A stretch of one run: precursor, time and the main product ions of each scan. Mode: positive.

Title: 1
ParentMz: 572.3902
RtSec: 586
masses: [137.085, 147.041, 147.074, 171.057, 202.116, 222.112, 237.146, 248.126, 250.137, 266.137, 288.115, 311.281, 317.170, 325.242, 365.137, 365.209, 400.240, 403.235, 411.363, 460.265, 570.425, 572.391]
heights: [8, 11, 8, 8, 15, 9, 7, 29, 6, 8, 13, 7, 7, 8, 14, 11, 17, 7, 7, 20, 7, 100]

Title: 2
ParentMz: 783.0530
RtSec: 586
masses: [115.071, 175.129, 184.070, 185.074, 185.113, 186.121, 233.170, 289.200, 331.211, 337.105, 387.231, 487.331, 563.374, 597.482, 721.466, 723.483, 779.454, 779.584, 780.453, 780.551, 781.451, 783.053]
heights: [8, 13, 100, 9, 12, 12, 12, 12, 9, 12, 9, 9, 10, 17, 19, 14, 44, 8, 39, 67, 12, 11]

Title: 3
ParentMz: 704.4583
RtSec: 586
masses: [163.071, 179.102, 184.070, 222.012, 223.024, 225.040, 227.122, 251.017, 269.028, 297.021, 298.021, 299.023, 315.035, 316.036, 337.102, 339.268, 365.133, 371.091, 427.155, 483.226, 701.474, 702.517]
heights: [5, 6, 100, 5, 5, 5, 10, 8, 16, 62, 12, 5, 75, 18, 10, 5, 33, 12, 13, 5, 7, 11]

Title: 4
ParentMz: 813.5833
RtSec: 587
masses: [117.087, 157.117, 175.131, 184.071, 186.120, 215.143, 233.173, 234.174, 244.159, 262.198, 273.179, 291.214, 331.228, 389.253, 407.298, 447.303, 505.338, 621.424, 737.498, 810.601, 811.545, 813.587]
heights: [88, 56, 96, 52, 43, 52, 51, 34, 40, 45, 38, 37, 28, 39, 26, 30, 57, 42, 31, 34, 40, 100]

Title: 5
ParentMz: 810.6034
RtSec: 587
masses: [87.040, 115.068, 117.087, 135.098, 159.136, 175.128, 204.153, 233.172, 244.159, 262.189, 283.264, 291.215, 371.243, 407.299, 505.329, 563.377, 674.499, 679.466, 737.506, 808.582, 808.683, 810.604]
heights: [18, 17, 45, 14, 17, 86, 33, 49, 18, 19, 100, 18, 18, 29, 24, 17, 19, 15, 15, 22, 74, 36]

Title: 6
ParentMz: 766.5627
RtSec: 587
masses: [87.039, 117.087, 175.130, 184.070, 203.120, 258.161, 283.259, 284.262, 291.210, 339.284, 365.133, 586.419, 597.464, 627.534, 628.540, 758.046, 762.563, 763.589, 764.458, 764.504, 764.655, 766.569]
heights: [13, 17, 21, 76, 9, 14, 100, 18, 11, 10, 17, 9, 9, 19, 21, 9, 11, 22, 12, 23, 74, 61]

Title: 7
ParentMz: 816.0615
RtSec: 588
masses: [117.088, 157.120, 175.131, 186.122, 215.144, 233.174, 273.187, 291.213, 331.199, 331.230, 389.253, 447.291, 505.334, 506.343, 563.377, 621.417, 679.462, 737.499, 813.584, 813.636, 814.098, 816.064]
heights: [43, 32, 36, 48, 23, 42, 14, 15, 15, 17, 27, 25, 22, 15, 30, 19, 26, 22, 43, 55, 14, 100]

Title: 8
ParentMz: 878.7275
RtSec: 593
masses: [113.131, 141.158, 149.094, 153.071, 175.125, 211.132, 273.189, 283.259, 309.159, 309.275, 310.282, 315.236, 366.138, 481.358, 496.318, 518.504, 533.417, 536.499, 561.408, 581.405, 603.549, 878.726]
heights: [8, 12, 6, 7, 8, 6, 10, 7, 8, 100, 18, 6, 9, 7, 6, 10, 7, 9, 7, 6, 7, 44]

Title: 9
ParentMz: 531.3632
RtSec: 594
masses: [101.055, 121.062, 142.933, 147.039, 148.040, 149.096, 151.135, 157.081, 167.104, 197.111, 205.081, 209.117, 227.123, 247.092, 273.144, 303.197, 378.296, 400.304, 494.344, 528.438, 529.378, 531.356]
heights: [28, 26, 51, 45, 32, 29, 40, 26, 80, 65, 41, 100, 27, 32, 34, 36, 26, 26, 29, 26, 29, 79]

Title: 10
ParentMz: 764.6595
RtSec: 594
masses: [73.061, 95.081, 133.083, 135.115, 157.118, 175.129, 184.071, 184.099, 185.070, 233.175, 283.261, 284.263, 285.268, 309.245, 337.101, 365.135, 366.138, 423.361, 716.568, 761.568, 762.500, 762.560]
heights: [5, 6, 5, 5, 6, 6, 60, 6, 8, 8, 100, 13, 5, 5, 16, 42, 6, 4, 5, 5, 6, 5]

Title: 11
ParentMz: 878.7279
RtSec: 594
masses: [107.067, 159.136, 180.108, 264.266, 303.224, 305.983, 309.277, 310.276, 311.288, 368.235, 380.190, 533.381, 534.378, 536.409, 536.492, 541.403, 575.502, 603.542, 678.594, 809.588, 875.598, 878.728]
heights: [6, 8, 6, 5, 5, 6, 100, 34, 6, 5, 6, 8, 7, 8, 5, 5, 5, 8, 5, 8, 5, 32]

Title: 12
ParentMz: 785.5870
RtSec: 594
masses: [86.093, 117.089, 132.082, 146.982, 184.070, 185.072, 309.282, 471.327, 505.334, 606.547, 624.551, 729.480, 781.570, 782.543, 783.536, 783.593]
heights: [5, 5, 3, 8, 100, 7, 3, 4, 3, 4, 4, 4, 8, 6, 12, 13]

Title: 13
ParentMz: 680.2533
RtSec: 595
masses: [337.102, 338.104, 365.134, 366.139, 677.486]
heights: [51, 13, 100, 23, 4]

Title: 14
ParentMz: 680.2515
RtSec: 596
masses: [337.102, 338.108, 365.133, 366.134, 421.217, 677.414, 677.463, 677.519, 678.459]
heights: [41, 7, 100, 17, 4, 4, 8, 3, 6]

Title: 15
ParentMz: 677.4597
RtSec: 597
masses: [337.102, 338.105, 365.134, 366.137, 489.354, 505.359, 675.460, 677.459]
heights: [36, 5, 100, 16, 6, 4, 6, 39]

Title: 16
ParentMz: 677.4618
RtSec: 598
masses: [243.101, 337.102, 338.111, 365.133, 366.138, 569.304, 675.444, 677.458]
heights: [4, 56, 10, 100, 18, 3, 6, 29]

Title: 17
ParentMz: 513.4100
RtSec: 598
masses: [85.055, 93.063, 95.080, 99.039, 105.073, 143.009, 145.097, 149.099, 163.106, 165.114, 169.093, 181.154, 181.946, 233.114, 261.141, 265.252, 350.351, 361.230, 440.783, 471.391, 511.390, 513.410]
heights: [5, 5, 3, 5, 6, 3, 5, 5, 4, 5, 5, 5, 3, 6, 3, 4, 4, 3, 3, 3, 9, 100]

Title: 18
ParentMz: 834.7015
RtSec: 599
masses: [175.097, 184.073, 227.234, 277.217, 309.276, 310.274, 311.276, 377.284, 397.080, 400.231, 474.539, 491.374, 518.391, 519.393, 537.266, 549.427, 639.334, 700.434, 830.477, 831.584, 832.595, 834.703]
heights: [8, 6, 6, 8, 100, 14, 7, 6, 9, 6, 6, 12, 8, 9, 7, 11, 7, 6, 6, 6, 6, 23]

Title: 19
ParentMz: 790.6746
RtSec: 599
masses: [117.088, 121.094, 127.144, 154.085, 158.185, 175.128, 183.213, 184.071, 204.150, 243.236, 309.236, 309.275, 310.280, 311.292, 337.104, 445.234, 477.358, 729.482, 787.597, 788.554, 788.597, 790.683]
heights: [11, 6, 8, 6, 6, 15, 7, 32, 6, 6, 6, 100, 34, 7, 18, 10, 11, 6, 9, 10, 12, 10]

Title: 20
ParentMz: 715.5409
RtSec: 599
masses: [117.086, 121.099, 133.096, 137.125, 157.123, 175.132, 184.068, 203.173, 233.167, 250.248, 262.251, 263.255, 272.262, 280.260, 291.218, 505.332, 516.469, 517.481, 534.478, 577.522, 713.468, 713.538]
heights: [5, 6, 5, 4, 5, 5, 11, 5, 4, 7, 100, 22, 6, 16, 5, 5, 29, 13, 18, 11, 5, 7]

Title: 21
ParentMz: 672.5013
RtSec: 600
masses: [95.081, 106.034, 106.064, 107.083, 123.075, 143.111, 155.101, 173.116, 189.112, 203.172, 227.125, 239.092, 239.232, 264.268, 309.291, 317.164, 381.227, 399.242, 400.237, 401.226, 467.370, 483.355]
heights: [23, 25, 19, 19, 21, 17, 20, 29, 20, 18, 100, 24, 18, 25, 19, 33, 22, 68, 29, 19, 37, 20]

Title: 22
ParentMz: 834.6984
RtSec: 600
masses: [117.085, 133.084, 159.119, 175.130, 177.108, 184.067, 207.998, 227.236, 309.276, 310.278, 323.006, 337.104, 337.266, 341.006, 351.073, 365.130, 491.369, 584.272, 639.327, 831.567, 832.379, 834.700]
heights: [13, 8, 6, 7, 7, 10, 7, 12, 100, 20, 7, 13, 6, 7, 7, 11, 6, 7, 11, 9, 8, 24]

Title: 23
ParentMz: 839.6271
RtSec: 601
masses: [99.077, 115.070, 117.086, 157.118, 175.130, 215.138, 215.161, 233.172, 244.160, 273.185, 291.213, 309.282, 349.256, 407.302, 505.334, 506.331, 679.452, 737.520, 836.698, 837.465, 837.532, 837.637]
heights: [30, 54, 44, 49, 100, 28, 52, 47, 34, 31, 35, 31, 28, 49, 35, 30, 30, 36, 28, 89, 27, 33]

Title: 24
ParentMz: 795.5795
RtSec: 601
masses: [115.067, 117.086, 157.117, 175.128, 184.072, 192.155, 203.131, 221.133, 233.169, 309.275, 311.286, 337.105, 365.138, 418.250, 481.361, 563.371, 791.679, 792.582, 792.680, 793.465, 793.558, 795.576]
heights: [22, 21, 31, 21, 48, 20, 17, 30, 30, 45, 21, 36, 24, 25, 24, 25, 23, 40, 28, 25, 32, 100]

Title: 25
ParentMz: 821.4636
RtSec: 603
masses: [133.081, 177.109, 184.069, 217.118, 277.214, 293.206, 307.269, 309.271, 323.263, 337.062, 337.105, 338.099, 366.135, 368.142, 424.210, 505.374, 523.240, 654.345, 765.407, 818.520, 819.607, 821.467]
heights: [3, 5, 4, 3, 4, 4, 4, 3, 4, 4, 7, 4, 4, 5, 3, 4, 4, 3, 7, 4, 4, 100]

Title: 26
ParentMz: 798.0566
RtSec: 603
masses: [117.088, 157.119, 175.129, 203.125, 221.142, 233.170, 261.170, 279.188, 319.210, 365.127, 435.296, 533.322, 572.033, 618.581, 640.557, 679.458, 737.508, 794.607, 795.527, 795.621, 796.536, 798.053]
heights: [15, 11, 56, 17, 16, 40, 36, 10, 12, 20, 21, 11, 11, 18, 11, 13, 11, 26, 12, 100, 22, 42]

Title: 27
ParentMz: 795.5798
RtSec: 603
masses: [87.037, 115.072, 157.119, 173.112, 175.126, 184.068, 203.127, 206.138, 215.158, 229.139, 233.174, 284.703, 291.213, 309.279, 319.210, 337.098, 365.130, 479.372, 791.658, 792.575, 793.520, 793.561]
heights: [37, 39, 58, 32, 28, 31, 34, 31, 38, 38, 100, 35, 50, 28, 28, 78, 41, 40, 39, 49, 38, 44]

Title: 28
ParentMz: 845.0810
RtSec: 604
masses: [115.070, 117.087, 175.129, 186.118, 215.143, 233.173, 244.162, 273.187, 291.217, 302.204, 331.224, 389.254, 447.289, 505.335, 563.378, 621.418, 679.470, 841.591, 842.107, 842.606, 843.103, 845.079]
heights: [14, 25, 32, 31, 15, 23, 22, 13, 12, 20, 13, 17, 29, 29, 16, 25, 13, 15, 31, 67, 30, 100]

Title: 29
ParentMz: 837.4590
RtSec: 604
masses: [108.083, 115.071, 117.087, 157.118, 175.130, 176.134, 215.160, 233.173, 262.192, 291.211, 309.277, 310.281, 349.255, 367.266, 407.293, 447.294, 505.331, 621.425, 679.459, 834.698, 835.478, 837.465]
heights: [22, 13, 40, 18, 38, 9, 11, 31, 9, 16, 48, 11, 12, 11, 8, 13, 15, 9, 9, 13, 22, 100]

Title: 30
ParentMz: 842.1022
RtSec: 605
masses: [117.086, 157.119, 175.129, 186.120, 215.141, 233.172, 244.163, 262.193, 273.185, 291.215, 302.204, 328.748, 389.250, 447.290, 505.337, 563.379, 679.458, 838.454, 839.462, 839.645, 840.126, 842.098]
heights: [40, 48, 97, 84, 37, 100, 59, 28, 47, 53, 29, 27, 27, 34, 29, 35, 33, 26, 28, 42, 41, 84]

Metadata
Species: Homo sapiens
Mass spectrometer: maXis
Study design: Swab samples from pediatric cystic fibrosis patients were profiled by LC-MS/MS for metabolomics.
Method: maXis LC-MS/MS
Clinical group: pediatric cystic fibrosis
Data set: Pediatric CF samples
Accession: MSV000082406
